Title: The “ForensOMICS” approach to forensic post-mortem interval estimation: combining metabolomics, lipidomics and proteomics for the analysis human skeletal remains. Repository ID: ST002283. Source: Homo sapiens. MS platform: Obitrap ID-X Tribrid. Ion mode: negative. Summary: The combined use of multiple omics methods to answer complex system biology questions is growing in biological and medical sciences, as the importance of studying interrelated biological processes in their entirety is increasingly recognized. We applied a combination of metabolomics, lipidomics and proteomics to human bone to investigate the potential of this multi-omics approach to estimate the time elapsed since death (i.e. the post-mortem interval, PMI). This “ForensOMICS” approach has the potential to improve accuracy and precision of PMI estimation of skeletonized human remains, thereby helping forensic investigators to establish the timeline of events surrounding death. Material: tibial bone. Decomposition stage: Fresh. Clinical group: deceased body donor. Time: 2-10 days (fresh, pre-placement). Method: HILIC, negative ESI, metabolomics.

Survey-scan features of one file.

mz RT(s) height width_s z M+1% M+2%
812.548 410 7.6e4 6 1 59 24
771.575 410 4.7e4 5 - - -
1157.502 410 3.2e4 6 - - -
879.536 410 1.2e5 6 1 74 31
689.554 410 1.1e5 5 1 50 -
801.543 410 8.3e4 6 - - -
766.571 410 4.7e4 6 1 56 -
1089.514 410 3.7e4 8 - - -
869.531 410 3.0e4 5 - - -
739.549 411 1.3e5 6 1 45 40
807.624 411 1.2e5 8 - - -
809.612 411 1.0e5 7 1 60 -
947.522 411 9.3e4 5 1 56 -
807.537 411 7.2e4 6 1 50 32
1015.510 411 6.8e4 6 1 60 -
873.605 411 6.4e4 9 1 70 -
959.678 411 5.9e4 12 - - -
875.524 411 5.8e4 5 1 47 -
1083.497 411 5.1e4 6 1 41 -
653.461 411 5.0e4 6 1 51 -
834.556 411 3.7e4 3 - - -
612.389 411 3.7e4 11 - - -
846.642 411 3.1e4 6 - - -
953.540 411 1.3e5 7 1 55 -
863.561 411 4.2e4 8 1 57 -
577.445 411 4.1e4 5 - - -
943.511 411 3.7e4 5 - - -
864.660 411 3.4e4 6 - - -
915.691 411 3.0e4 20 - - -
624.518 413 5.0e4 5 - - -
911.620 413 3.5e4 6 - - -
650.367 414 5.8e4 19 - - -
674.501 414 5.2e4 5 1 40 -
534.486 414 4.7e4 6 - - -
614.413 414 3.9e4 5 - - -
692.475 414 3.7e4 5 - - -
646.470 414 3.6e4 6 - - -
616.411 414 3.6e4 5 - - -
762.455 414 3.1e4 35 - - -
495.360 414 3.0e4 3 - - -
564.433 414 3.8e4 5 - - -
903.613 415 3.6e4 2 - - -
629.417 416 3.9e4 6 - - -
899.621 416 3.7e4 6 1 85 -
985.694 416 1.4e5 14 1 73 -
563.429 416 8.5e4 5 - - -
764.540 416 3.6e4 4 - - -
1141.226 417 3.9e4 6 1 72 -
441.279 417 3.5e4 32 - - -
1017.219 418 1.3e5 5 1 59 44
1042.238 418 1.1e5 5 1 102 86
1016.221 418 1.0e5 5 - - -
1015.220 418 9.1e4 5 - - -
849.643 418 7.5e4 28 - - -
821.610 418 3.6e4 8 - - -
1093.235 418 3.2e4 4 1 79 98
721.410 418 3.0e4 23 - - -
965.540 419 9.1e4 5 1 47 -
891.536 419 7.3e4 5 1 39 -
959.523 419 4.6e4 5 1 47 -
810.563 419 3.7e4 3 - - -
1095.496 419 3.0e4 5 1 48 -
751.550 420 9.3e4 5 1 33 -
726.384 420 8.1e4 34 - - -
517.298 420 6.7e4 33 - - -
701.552 420 6.1e4 6 1 48 -
887.524 420 4.9e4 3 - - -
813.545 420 4.5e4 5 1 56 -
798.424 420 3.6e4 11 - - -
819.537 420 3.5e4 6 1 62 60
783.573 420 3.3e4 9 - - -
561.346 420 3.2e4 9 - - -
608.319 420 3.2e4 36 - - -
634.344 420 2.9e4 41 - - -
781.615 420 5.5e4 8 1 46 -
1033.526 420 4.8e4 5 1 74 -
1027.510 420 3.9e4 5 - - -
857.646 421 3.0e4 13 - - -
484.328 421 3.2e4 20 - - -
776.597 422 4.8e4 9 - - -
606.322 423 6.3e4 36 - - -
684.338 423 4.6e4 9 - - -
439.282 423 7.6e4 33 - - -
720.408 423 4.9e4 33 - - -
709.361 423 3.6e4 13 - - -
747.427 423 3.6e4 33 - - -
844.413 423 3.3e4 23 - - -
779.601 424 1.3e5 6 1 55 -
777.588 424 4.4e4 13 - - -
875.617 424 3.5e4 23 1 51 -
673.391 424 3.4e4 14 - - -
651.368 424 2.9e4 31 - - -
871.651 424 2.9e4 3 - - -
775.594 424 9.0e4 9 - - -
667.513 425 1.2e5 5 1 39 -
730.327 425 5.1e4 12 - - -
773.376 425 4.9e4 13 1 54 -
681.531 425 3.7e4 8 - - -
648.368 425 1.1e5 35 - - -
837.641 425 9.1e4 7 1 46 -
633.341 425 6.3e4 34 - - -
697.408 425 6.0e4 13 - - -
491.400 425 3.8e4 2 - - -
655.361 425 3.2e4 15 - - -
967.685 426 7.8e4 7 - - -
1011.707 426 6.4e4 10 - - -
676.391 426 4.6e4 19 1 47 -
586.324 426 4.4e4 11 - - -
446.261 426 3.0e4 12 - - -
623.498 427 7.4e4 5 - - -
527.288 427 6.5e4 25 - - -
422.111 427 3.0e4 46 - - -
570.337 427 8.7e4 21 - - -
596.479 427 8.4e4 7 - - -
873.605 427 7.6e4 9 - - -
438.287 427 5.6e4 8 - - -
901.637 427 4.9e4 8 - - -
471.280 427 3.3e4 9 - - -
546.464 428 1.4e5 5 1 34 34
477.268 428 7.7e4 6 - - -
396.889 428 3.5e4 9 - - -
1039.760 428 1.5e5 5 1 73 37
937.687 428 1.4e5 6 1 41 -
508.874 428 1.3e5 28 - - -
995.696 428 1.2e5 6 1 62 -
1008.736 428 1.2e5 6 - - -
606.508 428 1.2e5 8 1 52 -
863.657 428 1.2e5 6 1 62 -
926.654 428 1.0e5 6 1 75 34
1021.711 428 9.6e4 6 1 93 -
573.483 428 9.4e4 5 1 35 -
851.621 428 9.1e4 6 1 64 -
1004.703 428 8.9e4 6 - - -
362.939 428 8.5e4 7 - - -
761.516 428 8.0e4 5 1 37 -
445.219 428 7.9e4 7 - - -
947.678 428 7.7e4 5 1 61 -
974.699 428 7.6e4 6 - - -
789.545 428 7.3e4 13 - - -
825.606 428 6.9e4 8 1 60 -
1012.711 428 6.0e4 7 - - -
803.600 428 6.0e4 7 - - -
984.730 428 5.8e4 6 - - -
899.623 428 5.7e4 7 1 86 -
510.879 428 5.7e4 11 - - -
520.849 428 5.7e4 9 - - -
452.861 428 5.7e4 5 - - -
911.673 428 5.7e4 5 1 51 64
861.603 428 5.4e4 6 - - -
1029.728 428 5.2e4 7 1 91 104
588.835 428 5.2e4 6 - - -
375.256 428 5.2e4 6 - - -
968.688 428 5.1e4 6 - - -
1055.746 428 5.1e4 5 - - -
708.524 428 5.0e4 7 - - -
960.676 428 5.0e4 5 - - -
759.522 428 4.9e4 10 - - -
656.823 428 4.8e4 6 - - -
796.595 428 4.8e4 12 - - -
904.614 428 4.8e4 7 1 66 -
994.760 428 4.7e4 5 - - -
1043.697 428 4.4e4 7 1 84 71
625.447 428 4.3e4 7 - - -
556.878 428 4.2e4 6 - - -
745.559 428 4.2e4 5 - - -
578.866 428 4.1e4 32 - - -
1015.709 428 4.1e4 3 - - -
867.652 428 3.9e4 6 - - -
934.662 428 3.9e4 3 - - -
1002.731 428 3.8e4 7 - - -
624.501 428 3.8e4 5 - - -
829.616 428 3.7e4 8 - - -
1009.694 428 3.6e4 9 - - -
526.866 428 3.6e4 8 - - -
488.891 428 3.6e4 14 - - -
718.364 428 3.6e4 8 - - -
536.280 428 3.5e4 7 - - -
582.819 428 3.4e4 3 2 67 -
1027.695 428 3.4e4 6 - - -
866.593 428 3.3e4 8 - - -
624.865 428 3.3e4 8 - - -
566.833 428 3.0e4 23 - - -
887.661 428 2.9e4 13 - - -
397.087 428 2.9e4 14 - - -
969.697 429 1.4e5 9 1 52 48
978.686 429 1.4e5 6 - - -
1023.727 429 1.4e5 5 1 73 85
421.297 429 1.3e5 8 1 30 -
887.619 429 1.1e5 6 - - -
909.662 429 9.0e4 5 1 58 -
650.866 429 8.5e4 31 - - -
977.684 429 8.4e4 5 - - -
531.348 429 8.0e4 5 - - -
616.505 429 7.1e4 5 - - -
955.690 429 7.0e4 5 1 53 100
1056.751 429 5.7e4 6 1 96 59
931.684 429 5.6e4 6 1 81 -
705.528 429 5.5e4 5 1 72 -
1096.696 429 5.3e4 6 1 58 -
712.836 429 5.2e4 12 - - -
